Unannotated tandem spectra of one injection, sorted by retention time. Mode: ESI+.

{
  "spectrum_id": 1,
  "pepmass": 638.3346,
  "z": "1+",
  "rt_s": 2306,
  "MZ": [337.0228, 393.0853, 394.0880, 470.1178, 525.1788, 526.1819, 581.2399, 582.2446],
  "RelativeIntensity": [0.04, 0.07, 0.06, 0.04, 0.09, 0.27, 0.13, 1.00]
}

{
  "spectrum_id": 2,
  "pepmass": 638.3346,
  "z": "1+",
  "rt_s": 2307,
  "MZ": [526.2828, 580.5220, 581.3743, 582.3074, 621.1458, 629.7224],
  "RelativeIntensity": [0.04, 0.04, 0.16, 1.00, 0.19, 0.04]
}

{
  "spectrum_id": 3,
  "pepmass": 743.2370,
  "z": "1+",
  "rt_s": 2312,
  "MZ": [183.9445, 194.9409, 425.6838, 547.3463, 555.3555, 569.4504, 601.6719, 623.1222, 643.4422, 645.0195, 645.7260, 658.0828, 661.5800, 669.6522, 682.7132, 683.6779, 684.7922, 685.5793, 698.3716, 699.4723, 701.0844, 702.5476, 712.7225, 716.0590, 724.7277, 725.6628, 726.4206, 727.2063],
  "RelativeIntensity": [0.42, 0.11, 0.15, 0.13, 0.15, 0.12, 0.16, 0.13, 0.09, 0.10, 0.17, 0.20, 0.18, 0.29, 0.26, 1.00, 0.43, 0.26, 0.10, 0.21, 0.25, 0.09, 0.12, 0.09, 0.65, 0.82, 0.21, 0.11]
}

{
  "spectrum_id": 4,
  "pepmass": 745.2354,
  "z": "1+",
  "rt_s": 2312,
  "MZ": [183.9727, 184.9504, 207.0715, 311.6956, 333.2534, 463.2041, 476.2930, 540.1263, 540.9077, 599.6822, 603.4871, 629.7614, 639.5352, 643.5955, 657.5599, 660.0769, 673.4706, 685.6200, 686.7038, 687.4634, 689.3807, 701.6076, 709.2555, 716.5386, 726.7665, 727.7407, 729.2371, 733.6517],
  "RelativeIntensity": [1.00, 0.07, 0.08, 0.08, 0.08, 0.09, 0.08, 0.08, 0.11, 0.08, 0.09, 0.09, 0.08, 0.09, 0.08, 0.16, 0.09, 0.47, 0.12, 0.17, 0.07, 0.13, 0.14, 0.11, 0.26, 0.46, 0.19, 0.14]
}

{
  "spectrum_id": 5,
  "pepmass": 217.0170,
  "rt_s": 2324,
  "MZ": [85.1057, 89.0796, 109.1035, 111.0133, 113.9649, 114.9012, 128.8495, 141.1310, 147.0907, 155.0842, 156.0600, 157.0575, 158.0540, 173.0381, 175.0766, 176.0247, 198.1271, 199.1453, 200.0444],
  "RelativeIntensity": [0.04, 0.04, 0.05, 0.12, 0.05, 0.04, 0.06, 0.03, 0.03, 0.57, 0.05, 1.00, 0.11, 0.75, 0.09, 0.09, 0.05, 0.91, 0.03]
}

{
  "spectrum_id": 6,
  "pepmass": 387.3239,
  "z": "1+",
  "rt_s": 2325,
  "MZ": [173.0076, 201.0366, 202.0217, 219.0653, 369.2777],
  "RelativeIntensity": [0.09, 1.00, 0.02, 0.07, 0.12]
}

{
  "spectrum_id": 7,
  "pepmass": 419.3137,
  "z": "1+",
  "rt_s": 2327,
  "MZ": [71.0914, 85.0270, 99.0612, 113.0932, 126.9954, 141.0190, 148.9280, 166.9982, 261.0744, 275.0494, 279.1774, 289.0322, 293.1306, 307.1757],
  "RelativeIntensity": [0.11, 0.28, 0.02, 0.06, 0.84, 0.08, 0.15, 0.02, 0.08, 1.00, 0.03, 0.10, 0.45, 0.03]
}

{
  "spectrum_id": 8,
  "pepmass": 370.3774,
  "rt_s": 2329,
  "MZ": [102.0902, 116.9677, 118.9832, 128.9535, 159.0149, 161.0307, 192.8974, 195.0358, 268.9489, 282.3153, 300.3252, 310.9969, 329.0073, 352.3568, 353.0437],
  "RelativeIntensity": [0.02, 0.11, 0.02, 0.04, 0.03, 0.02, 0.03, 1.00, 0.06, 0.02, 0.08, 0.06, 0.08, 0.33, 0.03]
}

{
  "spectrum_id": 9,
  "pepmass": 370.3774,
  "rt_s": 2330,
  "MZ": [195.0767, 286.1585, 295.1451, 296.2505, 300.3763, 309.6778, 310.3545, 311.1036, 313.2018, 314.3174, 324.3220, 325.3738, 326.9847, 328.9906, 338.4005, 352.3949, 353.3257, 355.1067, 362.4036],
  "RelativeIntensity": [0.08, 0.03, 0.05, 0.03, 0.11, 0.02, 0.02, 0.04, 0.04, 0.07, 0.02, 0.03, 0.02, 0.27, 0.02, 1.00, 0.16, 0.30, 0.02]
}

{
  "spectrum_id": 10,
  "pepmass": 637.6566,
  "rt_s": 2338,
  "MZ": [337.0245, 393.0855, 525.1782, 581.2414],
  "RelativeIntensity": [0.02, 0.09, 0.24, 1.00]
}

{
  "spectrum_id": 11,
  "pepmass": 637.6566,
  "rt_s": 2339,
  "MZ": [312.3032, 326.3667, 525.2476, 581.2881, 582.3139, 619.5277],
  "RelativeIntensity": [0.11, 0.54, 0.05, 1.00, 0.18, 0.02]
}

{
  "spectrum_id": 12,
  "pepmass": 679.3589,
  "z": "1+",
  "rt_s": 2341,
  "MZ": [184.0235, 185.0825, 312.3821, 353.2128, 360.7295, 373.3179, 414.3238, 491.5950, 493.3246, 553.5131, 576.2322, 581.2783, 593.4150, 595.0553, 597.0084, 617.5704, 618.6597, 619.5302, 621.4525, 622.8108, 623.4616, 633.6801, 635.5076, 657.7495, 660.5994, 661.6069, 662.4791, 670.2622],
  "RelativeIntensity": [0.36, 0.11, 0.12, 0.12, 0.13, 0.13, 0.23, 0.11, 0.11, 0.11, 0.11, 0.11, 0.12, 0.16, 0.11, 0.10, 0.18, 0.36, 0.22, 0.18, 0.12, 0.12, 0.20, 0.22, 0.18, 1.00, 0.73, 0.10]
}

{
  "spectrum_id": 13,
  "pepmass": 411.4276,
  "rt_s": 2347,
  "MZ": [99.0799, 108.0756, 109.1008, 118.9103, 128.9533, 164.9202, 217.0176, 260.2111, 303.1794, 329.2452, 337.1807, 369.1159, 374.9746, 393.2912],
  "RelativeIntensity": [0.10, 0.06, 0.09, 0.06, 0.26, 0.12, 1.00, 0.06, 0.07, 0.09, 0.05, 0.09, 0.06, 0.06]
}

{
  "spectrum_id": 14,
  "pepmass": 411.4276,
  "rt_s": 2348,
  "MZ": [100.0672, 111.0533, 217.0432, 218.0862, 257.1756, 298.3553, 299.2614, 313.2928, 323.1800, 325.6668, 327.1801, 329.2719, 333.3738, 337.2662, 345.2469, 348.7190, 349.3451, 351.2079, 352.4354, 353.2240, 354.3138, 355.3463, 369.1657, 370.0367, 375.4353, 393.2884, 394.3447, 402.9620],
  "RelativeIntensity": [0.20, 0.05, 0.97, 0.05, 0.05, 0.08, 0.06, 0.05, 0.08, 0.05, 0.11, 0.09, 0.07, 0.11, 0.08, 0.05, 0.05, 0.25, 0.11, 0.15, 0.09, 0.10, 0.21, 0.06, 0.13, 1.00, 0.25, 0.12]
}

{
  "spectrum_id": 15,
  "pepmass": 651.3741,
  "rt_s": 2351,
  "MZ": [184.0728, 483.1932, 539.2543, 595.3165, 651.3793],
  "RelativeIntensity": [0.04, 0.06, 1.00, 0.98, 0.37]
}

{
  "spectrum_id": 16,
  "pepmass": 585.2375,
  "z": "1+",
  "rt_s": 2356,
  "MZ": [211.1391, 340.0115, 445.5432, 472.5064, 525.4952, 566.4271, 567.6093, 568.2606],
  "RelativeIntensity": [0.40, 0.28, 0.03, 0.07, 0.03, 0.09, 0.30, 1.00]
}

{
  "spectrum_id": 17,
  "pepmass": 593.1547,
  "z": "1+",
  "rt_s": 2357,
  "MZ": [221.0876, 281.1538, 355.0472, 415.1192, 476.6856, 489.1124, 503.2488, 504.4113, 505.5323, 506.5439, 507.9338, 513.4258, 532.6157, 533.3927, 535.2078, 537.4184, 547.3918, 556.8127, 557.5795, 574.5659, 575.4731, 577.0947, 577.8077, 585.0739],
  "RelativeIntensity": [0.08, 0.03, 0.10, 0.04, 0.02, 0.09, 0.04, 0.04, 0.03, 0.03, 0.03, 0.02, 0.02, 0.08, 0.04, 0.03, 0.03, 0.04, 0.02, 0.10, 0.24, 1.00, 0.03, 0.04]
}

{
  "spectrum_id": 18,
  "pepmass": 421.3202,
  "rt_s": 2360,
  "MZ": [72.0427, 85.0981, 86.0863, 123.0672, 127.0026, 128.0952, 129.0244, 149.0087, 149.9608, 151.0408, 179.1271, 193.0425, 261.2463, 275.1715, 276.1411, 277.0936, 291.1536, 293.2531, 295.1682, 357.2768, 361.3376, 365.3075, 375.4248, 385.4335, 403.3459, 404.4040, 405.4006, 412.8708],
  "RelativeIntensity": [0.04, 0.17, 0.07, 0.04, 0.33, 0.25, 0.05, 0.05, 0.05, 0.05, 0.04, 0.07, 0.05, 0.24, 0.36, 0.68, 0.06, 0.08, 0.26, 0.04, 0.09, 0.04, 0.08, 0.07, 1.00, 0.25, 0.04, 0.04]
}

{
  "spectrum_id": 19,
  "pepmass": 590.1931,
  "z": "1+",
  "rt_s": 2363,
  "MZ": [104.1066, 128.9532, 133.0855, 134.0428, 134.0642, 184.0714, 240.0990, 333.9980, 409.0735, 453.5394, 496.5300, 590.1942],
  "RelativeIntensity": [0.16, 0.09, 0.09, 0.05, 0.04, 0.14, 0.06, 0.05, 0.05, 0.05, 0.04, 1.00]
}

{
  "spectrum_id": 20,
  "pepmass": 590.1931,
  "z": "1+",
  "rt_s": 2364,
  "MZ": [181.0385, 291.2429, 310.1972, 371.8499, 394.3968, 395.2938, 441.3142, 447.3160, 469.9141, 492.2630, 504.2851, 505.3915, 506.3632, 518.9333, 528.4624, 529.4637, 530.4196, 531.5919, 532.4922, 543.4214, 546.7588, 553.5115, 554.5558, 555.4200, 559.9069, 571.5641, 572.5132, 573.4296],
  "RelativeIntensity": [0.07, 0.04, 0.04, 0.04, 0.04, 0.07, 0.07, 0.10, 0.06, 0.03, 0.06, 0.11, 0.11, 0.04, 0.04, 0.10, 0.14, 0.03, 0.06, 0.04, 0.04, 0.09, 0.10, 0.04, 0.03, 0.45, 0.61, 1.00]
}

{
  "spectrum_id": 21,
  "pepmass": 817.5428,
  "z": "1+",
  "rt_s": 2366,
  "MZ": [283.0738, 339.3208, 361.3048, 381.2452, 431.2615, 457.3079, 459.3100, 461.3615, 475.3795, 479.2500, 481.3782, 507.3293, 557.5073, 576.3895, 632.4592, 688.3810, 719.3826, 732.3867, 743.8877, 744.5012, 757.5587, 758.6932, 773.5934, 775.3019, 795.8613, 799.0908, 799.7087, 800.7079],
  "RelativeIntensity": [0.08, 0.05, 0.04, 0.15, 0.05, 0.09, 0.52, 0.06, 0.04, 1.00, 0.10, 0.07, 0.04, 0.05, 0.28, 0.57, 0.06, 0.04, 0.07, 0.23, 0.07, 0.04, 0.07, 0.08, 0.03, 0.04, 0.19, 0.21]
}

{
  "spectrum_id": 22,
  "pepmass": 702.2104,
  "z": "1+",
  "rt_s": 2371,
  "MZ": [184.0953, 207.0446, 223.0076, 225.1034, 267.0360, 281.0556, 297.1232, 315.2505, 341.0826, 355.1206, 364.2628, 371.1167, 429.1732, 444.2469, 445.1885, 463.1475, 484.2558, 519.1528, 617.0106, 642.5173, 643.5979, 651.2153, 664.7520, 666.5043, 667.2576, 683.7335, 684.7683, 685.7334],
  "RelativeIntensity": [0.05, 0.05, 0.20, 0.02, 0.03, 0.10, 0.16, 0.05, 0.04, 0.31, 0.06, 0.50, 0.60, 0.04, 1.00, 0.04, 0.04, 0.10, 0.03, 0.03, 0.06, 0.09, 0.02, 0.16, 0.58, 0.06, 0.15, 0.09]
}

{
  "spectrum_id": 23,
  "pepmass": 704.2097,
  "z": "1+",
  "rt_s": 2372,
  "MZ": [184.0152, 223.1146, 224.0724, 225.0048, 281.0487, 283.0641, 297.0163, 341.0414, 355.1031, 356.1255, 357.1550, 371.0068, 372.1969, 373.1878, 429.1878, 430.1939, 431.1358, 445.1499, 446.1297, 447.1612, 521.2631, 644.5803, 645.4852, 653.3199, 669.1359, 685.6411, 686.6465, 687.5648],
  "RelativeIntensity": [0.50, 0.10, 0.07, 0.08, 0.11, 0.07, 0.14, 0.12, 0.23, 0.13, 0.23, 0.30, 0.24, 0.30, 0.26, 0.16, 0.49, 0.36, 0.44, 0.86, 0.12, 0.10, 0.07, 0.14, 1.00, 0.14, 0.32, 0.13]
}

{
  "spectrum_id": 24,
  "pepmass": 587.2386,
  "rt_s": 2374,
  "MZ": [95.0849, 109.1012, 116.9686, 119.8605, 123.1161, 128.9539, 170.9613, 197.2073, 200.1523, 211.2055, 232.7479, 341.0067, 341.9992, 472.5554, 474.4294, 504.0043, 527.3438],
  "RelativeIntensity": [0.45, 0.45, 0.29, 0.26, 0.26, 0.42, 0.26, 0.32, 0.26, 1.00, 0.31, 0.37, 0.93, 0.29, 0.38, 0.29, 0.81]
}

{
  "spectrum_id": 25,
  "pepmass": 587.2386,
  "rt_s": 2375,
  "MZ": [211.0868, 212.1425, 213.1833, 340.0251, 340.9937, 341.9575, 447.4557, 474.4673, 475.5526, 527.4053, 528.6737, 541.6198, 542.8422, 543.4865, 551.8444, 568.6016, 570.0174, 570.7429],
  "RelativeIntensity": [0.24, 0.02, 0.07, 0.04, 0.04, 0.12, 0.04, 0.15, 0.05, 0.05, 0.04, 0.02, 0.03, 0.02, 0.03, 0.06, 1.00, 0.02]
}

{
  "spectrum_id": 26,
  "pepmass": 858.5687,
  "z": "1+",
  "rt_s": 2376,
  "MZ": [178.9042, 184.0729, 190.2351, 203.7824, 207.9976, 258.9815, 264.0190, 295.0083, 374.4492, 424.2803, 480.2867, 499.2349, 528.0107, 575.5849, 575.9298, 635.4493, 640.5849, 756.4442, 771.4825],
  "RelativeIntensity": [0.05, 1.00, 0.05, 0.06, 0.11, 0.06, 0.06, 0.06, 0.05, 0.05, 0.05, 0.06, 0.05, 0.07, 0.05, 0.07, 0.05, 0.06, 0.17]
}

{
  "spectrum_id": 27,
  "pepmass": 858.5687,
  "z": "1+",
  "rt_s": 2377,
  "MZ": [184.0468, 524.9066, 527.9262, 534.6255, 535.3177, 576.3689, 598.6528, 601.5510, 659.6924, 673.7078, 680.3049, 684.9128, 691.6635, 740.8538, 771.6965, 772.7497, 773.5778, 774.3884, 795.7078, 798.6191, 799.6761, 800.7231, 814.9510, 816.1077, 828.4480, 836.6726, 840.4622, 841.6831],
  "RelativeIntensity": [0.20, 0.10, 0.11, 0.21, 0.11, 0.12, 0.22, 0.12, 0.69, 0.74, 0.13, 0.11, 0.09, 0.11, 1.00, 0.13, 0.12, 0.09, 0.17, 0.34, 0.32, 0.28, 0.13, 0.20, 0.09, 0.10, 0.48, 0.53]
}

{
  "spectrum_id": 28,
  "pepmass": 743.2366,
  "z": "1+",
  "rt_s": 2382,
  "MZ": [120.9658, 133.1259, 171.9532, 184.0730, 195.0029, 216.8320, 273.8036, 283.7351, 285.2422, 291.0244, 311.2592, 313.2724, 334.2519, 339.2887, 361.2693, 405.2002, 431.2155, 433.2280, 459.2477, 487.2514, 654.9026, 659.6940, 681.4023, 691.8973],
  "RelativeIntensity": [0.60, 0.04, 0.04, 0.62, 0.11, 0.05, 0.06, 0.05, 0.90, 0.04, 0.19, 0.16, 0.05, 1.00, 0.09, 0.70, 0.13, 0.09, 0.58, 0.06, 0.14, 0.05, 0.06, 0.04]
}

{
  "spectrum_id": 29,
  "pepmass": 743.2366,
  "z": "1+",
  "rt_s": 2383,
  "MZ": [183.9770, 285.2300, 313.2967, 339.4001, 361.1025, 387.2141, 405.1888, 431.2548, 433.2110, 459.2310, 601.3683, 602.6657, 657.8673, 683.4028, 684.6874, 685.4915, 714.3452, 724.5938, 725.6124, 726.6964],
  "RelativeIntensity": [0.05, 0.07, 0.02, 0.03, 0.03, 0.03, 0.77, 0.17, 0.17, 1.00, 0.03, 0.05, 0.03, 0.13, 0.04, 0.03, 0.02, 0.03, 0.18, 0.03]
}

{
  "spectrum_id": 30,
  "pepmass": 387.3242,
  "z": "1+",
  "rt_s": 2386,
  "MZ": [173.0626, 201.0436, 217.1344, 219.0573, 331.1183, 352.3828, 369.2131, 370.2867],
  "RelativeIntensity": [0.12, 1.00, 0.03, 0.09, 0.09, 0.04, 0.08, 0.05]
}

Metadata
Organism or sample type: Homo sapiens
Mass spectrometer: LTQ Orbitrap Velos
This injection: material: Calu-3 2B4 cells; treatment: mock infection; time: 24 hours; method: lipidomics, positive mode
Dataset: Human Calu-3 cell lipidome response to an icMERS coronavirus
